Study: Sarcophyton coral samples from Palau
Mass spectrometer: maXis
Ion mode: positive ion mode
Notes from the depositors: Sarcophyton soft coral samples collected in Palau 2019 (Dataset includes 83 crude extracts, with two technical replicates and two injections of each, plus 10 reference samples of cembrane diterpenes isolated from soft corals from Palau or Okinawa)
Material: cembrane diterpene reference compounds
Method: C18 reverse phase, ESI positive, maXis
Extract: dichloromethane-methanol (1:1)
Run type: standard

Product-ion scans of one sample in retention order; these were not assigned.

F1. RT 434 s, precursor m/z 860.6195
mz 860.618 intens 100
mz 482.355 intens 51
mz 104.076 intens 31
mz 184.054 intens 19
mz 483.363 intens 16
mz 842.608 intens 13
mz 544.317 intens 7
mz 105.081 intens 5
mz 464.350 intens 5
mz 843.604 intens 5

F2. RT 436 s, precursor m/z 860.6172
mz 860.617 intens 100
mz 482.356 intens 67
mz 104.077 intens 42
mz 184.054 intens 21
mz 483.361 intens 18
mz 842.612 intens 12
mz 544.313 intens 11
mz 843.618 intens 6
mz 545.315 intens 6
mz 484.360 intens 4

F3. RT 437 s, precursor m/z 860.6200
mz 860.618 intens 100
mz 482.357 intens 60
mz 104.077 intens 55
mz 184.053 intens 28
mz 483.359 intens 18
mz 842.606 intens 15
mz 544.316 intens 14
mz 484.362 intens 7
mz 843.610 intens 6
mz 464.348 intens 5

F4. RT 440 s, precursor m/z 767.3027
mz 767.307 intens 100
mz 619.283 intens 5
mz 184.052 intens 2
mz 437.190 intens 2
mz 620.291 intens 1
mz 371.175 intens 1
mz 226.930 intens 1

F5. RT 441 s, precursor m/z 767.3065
mz 767.307 intens 100
mz 619.290 intens 7
mz 620.291 intens 2
mz 371.176 intens 1
mz 184.051 intens 1
mz 519.195 intens 1
mz 621.292 intens 1
mz 389.189 intens 1

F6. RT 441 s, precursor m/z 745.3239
mz 148.998 intens 100
mz 184.053 intens 57
mz 101.065 intens 32
mz 83.051 intens 28
mz 231.085 intens 21
mz 249.099 intens 15
mz 150.002 intens 10
mz 167.013 intens 9
mz 349.191 intens 7
mz 331.182 intens 7

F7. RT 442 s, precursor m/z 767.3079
mz 767.306 intens 100
mz 619.286 intens 8
mz 620.289 intens 3
mz 371.174 intens 2
mz 184.052 intens 2
mz 437.189 intens 1
mz 537.199 intens 1
mz 372.177 intens 1
mz 353.164 intens 1
mz 709.510 intens 1

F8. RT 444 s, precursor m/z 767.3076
mz 767.309 intens 100
mz 184.053 intens 12
mz 437.187 intens 10
mz 619.284 intens 9
mz 339.283 intens 7
mz 620.287 intens 5
mz 128.930 intens 4
mz 722.658 intens 4
mz 723.685 intens 3
mz 223.075 intens 3

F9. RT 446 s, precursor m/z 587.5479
mz 587.548 intens 100
mz 584.399 intens 5
mz 585.386 intens 3
mz 292.807 intens 3
mz 558.014 intens 2
mz 475.979 intens 2
mz 181.053 intens 2
mz 255.112 intens 2
mz 433.245 intens 2
mz 180.907 intens 2

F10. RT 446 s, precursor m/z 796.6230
mz 184.053 intens 100
mz 796.621 intens 17
mz 185.053 intens 9
mz 793.663 intens 6
mz 737.544 intens 6

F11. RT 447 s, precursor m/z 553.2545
mz 553.255 intens 100
mz 550.625 intens 15
mz 551.635 intens 6
mz 419.177 intens 5
mz 420.174 intens 3
mz 550.550 intens 2
mz 128.929 intens 2
mz 321.122 intens 2
mz 366.875 intens 2
mz 235.121 intens 2

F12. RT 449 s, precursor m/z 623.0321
mz 623.032 intens 100
mz 540.004 intens 82
mz 477.986 intens 27
mz 558.016 intens 23
mz 475.991 intens 17
mz 393.963 intens 16
mz 455.983 intens 15
mz 413.971 intens 11
mz 541.006 intens 10
mz 415.967 intens 10

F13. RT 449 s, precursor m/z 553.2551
mz 553.255 intens 100
mz 550.624 intens 19
mz 419.177 intens 12
mz 237.092 intens 11
mz 551.628 intens 9
mz 128.927 intens 9
mz 437.186 intens 8
mz 551.347 intens 7
mz 123.054 intens 7
mz 356.836 intens 6

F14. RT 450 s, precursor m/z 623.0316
mz 623.032 intens 100
mz 540.005 intens 83
mz 477.985 intens 33
mz 558.015 intens 25
mz 393.964 intens 19
mz 475.990 intens 17
mz 455.984 intens 16
mz 541.008 intens 11
mz 415.966 intens 10
mz 413.971 intens 10

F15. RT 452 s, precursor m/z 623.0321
mz 623.032 intens 100
mz 540.004 intens 76
mz 477.985 intens 26
mz 558.013 intens 22
mz 393.964 intens 15
mz 475.991 intens 14
mz 455.983 intens 13
mz 415.966 intens 12
mz 413.971 intens 11
mz 331.945 intens 8

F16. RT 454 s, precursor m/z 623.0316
mz 623.032 intens 100
mz 540.004 intens 79
mz 477.985 intens 30
mz 558.015 intens 26
mz 475.989 intens 18
mz 393.964 intens 17
mz 455.983 intens 13
mz 413.972 intens 11
mz 415.966 intens 10
mz 541.009 intens 8

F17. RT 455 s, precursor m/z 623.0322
mz 623.032 intens 100
mz 540.005 intens 72
mz 477.986 intens 31
mz 558.015 intens 21
mz 393.963 intens 17
mz 475.991 intens 15
mz 455.983 intens 15
mz 415.967 intens 11
mz 413.970 intens 9
mz 331.944 intens 9

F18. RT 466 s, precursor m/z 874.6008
mz 207.980 intens 100
mz 874.603 intens 58
mz 667.608 intens 23
mz 184.051 intens 22
mz 686.623 intens 19
mz 668.610 intens 14
mz 120.938 intens 12
mz 478.331 intens 11
mz 787.581 intens 11
mz 788.561 intens 11

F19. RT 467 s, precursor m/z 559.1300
mz 559.130 intens 100
mz 123.017 intens 1
mz 252.862 intens 1
mz 90.945 intens 1
mz 216.903 intens 1
mz 251.105 intens 1
mz 182.037 intens 1
mz 358.058 intens 1
mz 556.351 intens 1
mz 288.837 intens 1

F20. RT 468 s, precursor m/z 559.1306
mz 559.129 intens 100
mz 357.057 intens 1
mz 299.049 intens 1
mz 165.070 intens 1

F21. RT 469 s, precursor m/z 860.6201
mz 860.619 intens 100
mz 482.359 intens 48
mz 104.076 intens 41
mz 184.053 intens 23
mz 483.361 intens 16
mz 842.609 intens 12
mz 464.348 intens 7
mz 843.606 intens 7
mz 544.319 intens 6
mz 405.272 intens 4

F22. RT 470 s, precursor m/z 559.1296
mz 559.129 intens 100
mz 184.868 intens 3
mz 177.074 intens 3
mz 201.097 intens 2
mz 298.883 intens 2
mz 137.030 intens 2
mz 180.086 intens 2
mz 232.091 intens 2
mz 557.305 intens 2
mz 233.148 intens 2

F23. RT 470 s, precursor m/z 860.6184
mz 860.618 intens 100
mz 482.357 intens 52
mz 104.076 intens 47
mz 184.055 intens 19
mz 483.363 intens 14
mz 842.602 intens 11
mz 544.310 intens 10
mz 86.063 intens 5
mz 464.340 intens 4
mz 587.552 intens 3

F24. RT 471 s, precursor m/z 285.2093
mz 171.095 intens 100
mz 159.095 intens 85
mz 157.081 intens 65
mz 102.060 intens 63
mz 147.092 intens 63
mz 227.166 intens 62
mz 109.072 intens 58
mz 161.083 intens 50
mz 285.206 intens 43
mz 105.038 intens 41

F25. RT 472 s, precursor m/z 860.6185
mz 860.618 intens 100
mz 104.077 intens 61
mz 482.356 intens 46
mz 184.052 intens 37
mz 483.359 intens 14
mz 842.599 intens 11
mz 544.316 intens 11
mz 464.344 intens 8
mz 484.371 intens 6
mz 546.313 intens 4

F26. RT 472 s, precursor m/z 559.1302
mz 559.130 intens 100
mz 197.064 intens 5
mz 107.054 intens 4
mz 557.399 intens 3
mz 193.058 intens 3
mz 194.918 intens 3
mz 556.839 intens 3

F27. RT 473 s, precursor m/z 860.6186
mz 860.620 intens 100
mz 104.076 intens 64
mz 482.358 intens 56
mz 184.051 intens 21
mz 483.359 intens 12
mz 842.602 intens 8
mz 544.312 intens 8
mz 484.361 intens 6
mz 464.349 intens 5
mz 105.078 intens 5

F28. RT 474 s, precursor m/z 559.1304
mz 559.129 intens 100
mz 184.867 intens 8
mz 226.932 intens 7
mz 355.175 intens 5
mz 293.154 intens 5
mz 323.140 intens 5
mz 330.876 intens 4
mz 236.910 intens 4

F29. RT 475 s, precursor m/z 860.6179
mz 860.618 intens 100
mz 104.077 intens 67
mz 482.357 intens 62
mz 184.053 intens 27
mz 483.363 intens 11
mz 464.347 intens 5
mz 525.263 intens 5
mz 544.316 intens 5
mz 842.597 intens 5
mz 843.608 intens 5

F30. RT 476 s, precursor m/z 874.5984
mz 207.979 intens 100
mz 874.592 intens 64
mz 667.602 intens 47
mz 686.619 intens 24
mz 689.591 intens 19
mz 668.618 intens 16
mz 787.573 intens 15
mz 184.054 intens 14
mz 685.607 intens 13
mz 120.937 intens 12
